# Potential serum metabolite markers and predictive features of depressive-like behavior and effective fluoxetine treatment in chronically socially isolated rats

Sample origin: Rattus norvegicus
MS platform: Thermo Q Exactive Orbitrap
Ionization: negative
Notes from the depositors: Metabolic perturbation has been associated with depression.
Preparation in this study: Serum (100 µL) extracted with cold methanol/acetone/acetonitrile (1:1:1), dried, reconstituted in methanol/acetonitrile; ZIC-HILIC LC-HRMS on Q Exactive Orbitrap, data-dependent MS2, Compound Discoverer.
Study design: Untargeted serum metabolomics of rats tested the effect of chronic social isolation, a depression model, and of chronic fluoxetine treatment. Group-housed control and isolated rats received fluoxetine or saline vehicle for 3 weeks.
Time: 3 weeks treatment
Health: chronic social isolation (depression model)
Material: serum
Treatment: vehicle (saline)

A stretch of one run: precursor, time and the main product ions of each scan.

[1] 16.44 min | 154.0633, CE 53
|peak_mz|intensity|
|:-:|:-:|
|114.0576|100|
|103.0063|45|
|55.2668|41|
|69.8521|36|

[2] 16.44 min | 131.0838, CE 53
|peak_mz|intensity|
|:-:|:-:|
|73.7807|100|
|57.7153|99|
|64.9298|94|
|57.6246|87|
|65.5844|86|
|62.4436|83|
|55.6797|75|
|62.9772|74|

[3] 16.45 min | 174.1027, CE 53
|peak_mz|intensity|
|:-:|:-:|
|132.0877|100|
|131.0839|35|
|61.9884|4|
|157.0826|3|

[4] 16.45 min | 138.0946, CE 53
|peak_mz|intensity|
|:-:|:-:|
|138.0947|100|
|91.9740|12|
|58.9699|11|
|108.8858|11|
|67.0173|9|

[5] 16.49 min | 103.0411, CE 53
|peak_mz|intensity|
|:-:|:-:|
|59.0137|100|
|103.0412|56|
|91.9748|39|
|73.0297|31|
|57.0344|27|

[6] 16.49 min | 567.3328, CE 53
|peak_mz|intensity|
|:-:|:-:|
|131.0839|100|
|91.9745|83|
|173.1052|38|
|521.3172|37|
|475.2057|37|
|186.1450|29|
|62.0320|27|
|102.9906|27|

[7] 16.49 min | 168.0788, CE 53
|peak_mz|intensity|
|:-:|:-:|
|168.0786|100|
|151.0524|63|
|91.9747|20|
|68.9534|13|

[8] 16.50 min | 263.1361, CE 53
|peak_mz|intensity|
|:-:|:-:|
|91.9752|100|
|236.9552|60|
|115.0310|60|
|222.2366|56|

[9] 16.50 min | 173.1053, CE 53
|peak_mz|intensity|
|:-:|:-:|
|133.0886|100|
|132.0873|21|
|118.9678|15|
|146.9620|14|
|90.9725|8|
|64.9704|7|
|61.9217|6|

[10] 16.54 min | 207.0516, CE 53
|peak_mz|intensity|
|:-:|:-:|
|186.5247|100|
|191.2116|99|
|91.7371|92|
|67.8239|91|
|186.5406|89|
|63.1032|82|
|54.4888|82|

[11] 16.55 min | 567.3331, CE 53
|peak_mz|intensity|
|:-:|:-:|
|91.9734|100|
|563.7689|40|
|318.7305|36|
|179.1920|34|
|91.9784|34|
|256.2624|32|

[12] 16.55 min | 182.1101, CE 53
|peak_mz|intensity|
|:-:|:-:|
|137.0905|100|
|138.0946|61|
|123.0289|50|
|161.0083|47|

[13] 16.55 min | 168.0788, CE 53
|peak_mz|intensity|
|:-:|:-:|
|152.0563|100|
|152.0048|55|
|108.8901|54|
|157.0053|54|

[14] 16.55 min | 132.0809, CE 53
|peak_mz|intensity|
|:-:|:-:|
|91.9771|100|
|91.9721|77|
|119.1138|69|
|122.9355|69|
|64.9114|67|
|97.0508|60|

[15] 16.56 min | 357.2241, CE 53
|peak_mz|intensity|
|:-:|:-:|
|91.9733|100|
|146.0658|35|
|99.9764|29|
|58.0300|27|
|70.9532|27|

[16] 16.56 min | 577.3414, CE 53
|peak_mz|intensity|
|:-:|:-:|
|91.9716|100|
|91.9776|87|
|264.3144|55|
|551.2134|48|

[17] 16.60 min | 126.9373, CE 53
|peak_mz|intensity|
|:-:|:-:|
|82.9466|100|
|110.6838|31|
|124.7191|28|
|67.5369|27|
|73.3988|24|
|51.8670|23|
|60.3039|23|
|56.6765|23|
|61.5712|23|
|67.2574|21|

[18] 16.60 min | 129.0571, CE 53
|peak_mz|intensity|
|:-:|:-:|
|84.9437|100|
|111.9982|41|
|116.0710|36|
|69.9963|36|
|70.0004|34|
|53.0235|32|

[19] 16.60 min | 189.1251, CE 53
|peak_mz|intensity|
|:-:|:-:|
|189.1253|100|
|163.2831|7|
|138.7242|7|
|91.4984|7|
|75.9046|7|

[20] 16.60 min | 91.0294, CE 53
|peak_mz|intensity|
|:-:|:-:|
|91.0294|100|
|63.8795|30|
|75.2109|25|

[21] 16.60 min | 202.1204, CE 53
|peak_mz|intensity|
|:-:|:-:|
|202.1202|100|
|145.0997|36|
|97.4106|20|
|153.3801|20|
|127.6554|19|
|69.5995|18|
|91.1168|17|
|85.7094|17|
|67.3142|16|
|71.4454|15|
|53.4953|15|
|60.5663|13|

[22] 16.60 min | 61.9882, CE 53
|peak_mz|intensity|
|:-:|:-:|
|61.9883|100|

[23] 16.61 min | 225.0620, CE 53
|peak_mz|intensity|
|:-:|:-:|
|208.8419|100|
|160.1455|95|
|81.0575|84|
|136.8812|77|

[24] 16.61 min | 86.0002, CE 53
|peak_mz|intensity|
|:-:|:-:|
|86.0001|100|
|69.5849|32|

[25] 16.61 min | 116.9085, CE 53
|peak_mz|intensity|
|:-:|:-:|
|99.9269|100|
|73.0297|39|
|96.9873|31|

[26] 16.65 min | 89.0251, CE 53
|peak_mz|intensity|
|:-:|:-:|
|89.0251|100|
|71.0139|2|
|87.0093|2|

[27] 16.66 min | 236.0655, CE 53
|peak_mz|intensity|
|:-:|:-:|
|168.0788|100|
|82.0010|31|
|97.6642|28|
|109.0240|27|
|93.4292|25|
|108.2356|25|
|67.6859|22|
|65.2045|22|

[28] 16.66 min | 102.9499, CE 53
|peak_mz|intensity|
|:-:|:-:|
|59.0137|100|
|57.0343|36|
|73.0296|25|

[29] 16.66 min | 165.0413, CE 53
|peak_mz|intensity|
|:-:|:-:|
|75.0090|100|
|129.3974|50|
|133.4804|44|
|101.4625|42|
|51.2370|31|
|51.6637|29|

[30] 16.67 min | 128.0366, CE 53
|peak_mz|intensity|
|:-:|:-:|
|128.0365|100|
|98.7411|78|
|71.5023|74|
|88.0512|71|
|56.6229|69|
|65.9812|65|

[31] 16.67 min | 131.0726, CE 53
|peak_mz|intensity|
|:-:|:-:|
|85.0664|100|
|51.9858|64|
|51.0365|60|

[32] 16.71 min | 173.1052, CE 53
|peak_mz|intensity|
|:-:|:-:|
|131.0839|100|
|173.1054|9|
|154.9487|3|
|156.0796|3|

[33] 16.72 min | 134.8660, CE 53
|peak_mz|intensity|
|:-:|:-:|
|134.8665|100|
|75.0089|48|
|59.0137|19|
|50.9443|13|
|53.9501|13|

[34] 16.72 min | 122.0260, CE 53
|peak_mz|intensity|
|:-:|:-:|
|122.0266|100|
|94.0309|74|
|89.0103|40|
|91.9777|34|
|90.9973|34|

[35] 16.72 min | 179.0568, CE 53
|peak_mz|intensity|
|:-:|:-:|
|82.1384|100|
|84.6317|98|
|144.3045|96|
|129.6727|95|
|105.4382|89|
|100.7899|89|
|54.2935|85|
|62.2041|84|
|54.5068|81|
|50.1688|78|
|60.9481|76|

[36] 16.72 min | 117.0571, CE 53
|peak_mz|intensity|
|:-:|:-:|
|99.9270|100|
|73.0294|57|

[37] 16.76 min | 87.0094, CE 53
|peak_mz|intensity|
|:-:|:-:|
|87.0096|100|
|80.7104|23|
|51.9912|23|
|56.6700|19|

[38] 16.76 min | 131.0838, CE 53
|peak_mz|intensity|
|:-:|:-:|
|131.0832|100|
|108.9578|49|
|85.0662|47|

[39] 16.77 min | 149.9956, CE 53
|peak_mz|intensity|
|:-:|:-:|
|134.6182|100|
|144.8553|96|
|106.0064|95|
|118.1831|92|
|51.0413|91|
|127.5293|87|

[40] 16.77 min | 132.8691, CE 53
|peak_mz|intensity|
|:-:|:-:|
|132.8694|100|
|80.9707|15|
|60.0230|14|
|63.9657|12|
|56.0607|12|
